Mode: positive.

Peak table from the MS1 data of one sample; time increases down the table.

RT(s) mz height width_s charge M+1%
204 537.797 1.6e4 2 2 55
204 726.915 1.1e4 3 - -
204 484.898 7.1e3 3 3 73
204 736.395 5.3e3 3 - -
204 739.361 4.9e3 3 - -
204 739.566 4.9e3 3 - -
204 809.915 1.2e4 3 2 94
204 679.999 6.3e3 3 3 119
204 748.348 4.8e3 2 - -
205 748.339 4.9e3 3 2 77
205 969.135 5.6e3 2 3 192
205 933.064 4.7e3 4 - -
205 991.187 5.7e3 3 - -
205 922.503 5.3e3 4 - -
206 603.286 7.7e3 3 2 56
206 239.969 7.1e3 4 - -
206 721.382 6.6e3 3 2 63
206 203.063 6.1e3 3 - -
206 603.033 5.7e3 3 2 114
206 542.718 5.2e3 2 2 55
206 456.710 8.9e3 3 2 48
206 805.587 1.4e4 2 - -
206 805.388 1.4e4 3 - -
206 805.184 1.1e4 3 - -
206 842.597 1.0e4 3 - -
206 842.395 9.4e3 2 - -
206 842.805 8.1e3 3 - -
206 805.790 6.8e3 3 - -
206 843.001 6.5e3 3 - -
206 804.984 6.2e3 3 1 66
206 818.435 5.2e3 3 1 58
207 771.421 2.3e4 3 1 36
207 873.942 1.9e4 3 2 123
207 405.189 1.4e4 3 2 43
207 874.944 8.7e3 3 - -
207 595.614 5.7e3 3 3 101
207 707.951 9.6e3 2 3 114
207 675.356 8.1e3 2 2 75
207 776.913 4.7e3 3 2 72
207 544.302 5.8e3 2 2 52
207 638.016 1.1e4 3 3 123
207 563.279 6.6e3 3 2 57
207 723.402 4.8e3 3 - -
208 615.700 2.8e4 3 - -
208 615.902 2.8e4 3 - -
208 769.372 1.7e4 3 2 57
208 616.101 1.6e4 3 - -
208 769.623 1.5e4 3 - -
208 615.501 1.4e4 3 1 31
208 769.121 8.6e3 3 1 62
208 513.253 7.8e3 3 3 50
208 909.772 5.4e3 3 3 154
208 950.126 6.5e3 3 3 143
208 644.049 1.7e4 2 2 48
208 643.797 1.1e4 3 2 114
208 515.441 6.7e3 3 - -
208 515.641 5.6e3 3 - -
208 592.251 5.3e3 2 2 56
208 515.243 4.9e3 3 - -
209 573.277 7.1e3 2 2 59
209 592.258 4.8e3 3 2 61
209 257.979 4.8e3 5 - -
209 272.933 7.2e3 39 - -
209 304.247 1.0e4 3 1 20
209 781.402 6.0e3 2 - -
209 720.792 5.6e3 2 2 66
210 284.057 1.2e4 2 1 12
210 772.402 5.0e3 4 - -
210 629.386 1.2e4 3 1 31
210 284.054 1.1e4 4 1 13
210 262.073 7.4e3 4 - -
210 331.209 6.5e3 4 - -
210 334.170 5.6e3 3 2 31
210 622.823 6.9e3 3 2 46
210 809.911 5.4e3 2 2 107
210 257.975 5.2e3 2 - -
210 788.431 5.1e3 2 - -
210 622.572 5.0e3 2 2 96
210 576.805 4.7e3 3 - -
211 316.055 1.6e4 1 - -
211 188.919 9.6e3 1 - -
211 194.154 8.7e3 55 - -
211 280.100 8.6e3 1 - -
211 101.951 8.5e3 1 - -
211 231.907 5.7e3 19 - -
211 845.435 1.1e4 3 2 82
212 763.432 5.9e3 2 2 92
212 731.899 5.2e3 3 - -
212 615.410 1.3e4 2 - -
213 882.890 1.1e4 2 2 92
213 171.149 5.7e3 3 - -
213 601.580 5.7e3 3 3 82
213 886.501 7.6e3 3 1 54
213 462.729 6.1e3 3 2 66
213 257.979 5.2e3 2 - -
213 732.427 1.6e4 2 1 32
213 754.403 6.2e3 3 1 43
214 648.768 1.2e4 3 2 64
214 239.966 8.0e3 3 - -
214 629.792 6.0e3 3 2 58
